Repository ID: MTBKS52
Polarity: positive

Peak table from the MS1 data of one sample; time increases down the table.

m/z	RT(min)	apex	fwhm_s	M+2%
258.888	12.42	1.2e1	4	-
141.956	12.44	5.5e1	6	-
144.983	12.44	1.1e1	5	-
165.985	12.45	2.3e1	7	-
241.882	12.46	3.6e1	14	-
561.385	12.46	1.4e1	4	-
101.505	12.46	1.3e1	6	-
117.960	12.46	1.3e1	3	-
125.968	12.46	1.1e1	6	-
112.516	12.46	3.0e1	20	-
195.988	12.46	1.3e1	7	-
128.948	12.47	2.6e1	11	-
145.954	12.47	2.2e1	8	-
141.960	12.48	6.5e1	14	-
124.957	12.48	1.4e1	3	-
101.066	12.49	2.2e1	5	-
157.080	12.49	2.0e1	13	-
159.965	12.51	1.0e1	3	-
140.997	12.52	3.8e1	4	-
243.881	12.52	2.8e1	5	-
113.010	12.52	1.8e1	9	-
186.961	12.54	3.5e1	7	-
112.960	12.55	1.6e1	6	-
223.987	12.56	2.1e1	3	-
182.963	12.57	4.4e1	11	-
108.959	12.57	1.2e1	7	-
165.984	12.59	2.4e1	4	-
157.081	12.60	2.0e1	11	-
142.984	12.60	1.3e1	7	-
154.975	12.61	3.8e1	6	-
108.954	12.61	1.0e1	4	-
110.016	12.62	3.6e1	14	-
512.407	12.64	2.1e1	4	-
474.340	12.67	1.3e1	6	-
113.962	12.68	4.2e1	10	-
154.963	12.68	2.9e1	5	-
451.351	12.68	1.6e1	5	-
430.302	12.68	1.4e1	4	-
517.353	12.69	2.1e1	3	-
128.950	12.69	1.9e1	4	-
473.340	12.70	4.7e1	12	-
186.966	12.70	4.3e1	6	-
256.907	12.70	1.1e1	4	-
138.974	12.74	1.7e1	5	-
165.982	12.74	2.9e1	8	-
241.883	12.75	2.9e1	7	-
243.880	12.75	2.4e1	3	-
137.959	12.75	1.4e1	6	-
110.014	12.76	3.0e1	7	-
112.514	12.77	2.3e1	5	-
429.314	12.78	6.4e1	15	-
100.010	12.78	1.7e1	13	-
130.964	12.78	1.3e1	4	-
140.993	12.79	3.5e1	21	-
125.967	12.80	1.9e1	5	-
128.947	12.81	2.0e1	7	-
430.309	12.82	2.1e1	5	-
154.961	12.82	2.1e1	5	-
156.988	12.82	1.1e1	6	-
101.070	12.83	1.8e1	13	-
223.986	12.84	2.5e1	5	-
184.984	12.84	5.2e1	10	-
241.879	12.84	3.0e1	5	-
144.977	12.85	1.5e1	11	-
178.989	12.85	1.3e1	4	-
473.341	12.86	2.7e1	4	-
101.006	12.86	1.0e1	4	-
112.515	12.87	3.2e1	29	-
108.961	12.87	1.3e1	9	-
113.016	12.89	2.2e1	8	-
137.964	12.89	1.7e1	5	-
145.952	12.90	3.1e1	9	-
471.237	12.90	2.4e1	6	-
110.017	12.90	4.1e1	6	-
243.881	12.90	3.6e1	5	-
101.506	12.90	1.4e1	5	-
141.961	12.92	5.8e1	6	-
385.289	12.92	5.1e1	16	-
337.266	12.93	4.8e1	6	-
473.329	12.93	2.6e1	5	-
138.972	12.93	1.8e1	11	-
313.903	12.94	1.0e1	4	-
100.963	12.95	1.1e1	5	-
117.957	12.95	1.7e1	6	-
137.961	12.95	1.4e1	3	-
517.362	12.95	1.1e1	4	-
101.009	12.95	1.0e1	8	-
223.984	12.96	2.9e1	4	-
531.268	12.96	2.4e1	7	-
100.011	12.96	1.9e1	8	-
112.969	12.97	1.1e1	8	-
241.881	12.98	3.6e1	7	-
165.986	12.98	3.3e1	4	-
158.960	13.00	4.2e1	4	-
156.988	13.00	1.3e1	5	-
165.982	13.01	2.5e1	4	-
140.990	13.01	3.6e1	4	-
113.012	13.01	3.6e1	34	-
113.962	13.02	3.8e1	23	-
101.068	13.02	2.2e1	24	-
182.959	13.03	5.7e1	9	-
130.962	13.03	1.3e1	9	-
101.004	13.03	1.3e1	4	-
243.883	13.04	3.2e1	3	-
128.948	13.04	2.1e1	7	-
549.408	13.06	1.3e1	6	-
341.264	13.07	3.1e1	14	-
895.476	13.08	3.2e1	7	-
156.982	13.08	1.3e1	6	-
158.956	13.09	3.7e1	6	-
532.373	13.09	1.2e1	4	-
115.961	13.10	2.8e1	6	-
140.948	13.11	2.0e1	5	-
143.958	13.12	6.2e1	15	-
140.993	13.13	4.6e1	6	-
142.986	13.13	2.0e1	3	-
117.964	13.13	1.5e1	3	-
531.380	13.14	2.2e1	4	-
465.206	13.15	1.3e1	3	-
101.008	13.15	1.3e1	4	-
101.508	13.16	1.4e1	4	-
241.883	13.17	3.1e1	4	-
100.010	13.17	2.0e1	19	-
895.490	13.17	1.5e1	4	-
158.961	13.18	4.2e1	12	-
111.978	13.18	1.4e1	8	-
531.373	13.20	2.5e1	6	-
125.966	13.20	1.3e1	5	-
144.983	13.20	1.3e1	9	-
429.320	13.20	1.0e1	9	-
115.966	13.21	3.7e1	4	-
101.005	13.23	1.3e1	3	-
223.986	13.23	2.7e1	3	-
145.952	13.23	2.6e1	3	-
385.279	13.23	1.4e1	3	-
241.877	13.24	3.3e1	3	-
144.975	13.29	1.7e1	4	-
130.964	13.29	1.0e1	5	-
145.949	13.30	2.7e1	4	-
178.991	13.31	1.2e1	5	-
137.963	13.33	1.4e1	5	-
157.081	13.34	1.6e1	9	-
564.544	13.34	1.5e1	3	-
111.517	13.34	5.6e1	70	-
128.947	13.34	1.4e1	3	-
156.981	13.35	1.2e1	3	-
487.351	13.37	3.0e1	4	-
101.507	13.37	1.3e1	5	-
158.959	13.38	3.6e1	9	-
491.264	13.38	2.8e1	5	-
186.973	13.39	3.7e1	3	-
110.016	13.39	3.4e1	37	-
154.964	13.39	3.2e1	3	-
505.236	13.39	2.4e1	4	-
465.263	13.39	2.1e1	5	-
141.957	13.39	4.0e1	3	-
113.965	13.39	3.3e1	15	-
223.986	13.39	3.2e1	9	-
256.907	13.40	1.3e1	6	-
140.992	13.41	3.9e1	11	-
487.363	13.42	2.6e1	4	-
443.321	13.42	1.6e1	4	-
101.005	13.42	1.0e1	6	-
125.965	13.43	1.4e1	5	-
165.982	13.44	3.1e1	4	-
142.989	13.44	2.2e1	7	-
101.503	13.45	1.4e1	3	-
506.247	13.45	1.6e1	3	-
466.251	13.45	1.1e1	4	-
578.185	13.45	1.1e1	5	-
156.975	13.45	1.1e1	4	-
241.882	13.46	2.6e1	4	-
140.956	13.46	2.3e1	6	-
195.991	13.47	1.2e1	8	-
537.179	13.47	1.1e1	7	-
312.256	13.48	3.4e1	5	-
101.069	13.48	2.1e1	17	-
284.911	13.48	1.5e1	7	-
143.956	13.49	5.7e1	11	-
337.264	13.49	3.1e1	4	-
483.267	13.49	2.0e1	7	-
153.952	13.49	1.4e1	5	-
143.067	13.49	1.1e1	8	-
115.964	13.50	3.4e1	6	-
142.986	13.50	2.1e1	4	-
128.953	13.50	1.6e1	8	-
541.177	13.51	2.1e1	5	-
114.013	13.51	1.1e1	11	-
538.537	13.51	1.1e1	6	-
337.271	13.52	4.3e1	3	-
531.254	13.52	3.3e1	8	-
302.974	13.52	1.9e1	9	-
491.273	13.53	5.5e1	10	-
223.984	13.53	3.1e1	4	-
128.948	13.53	1.8e1	7	-
144.980	13.53	1.7e1	5	-
465.252	13.56	5.5e1	7	-
241.883	13.56	3.6e1	5	-
509.284	13.56	3.4e1	7	-
115.967	13.56	2.6e1	6	-
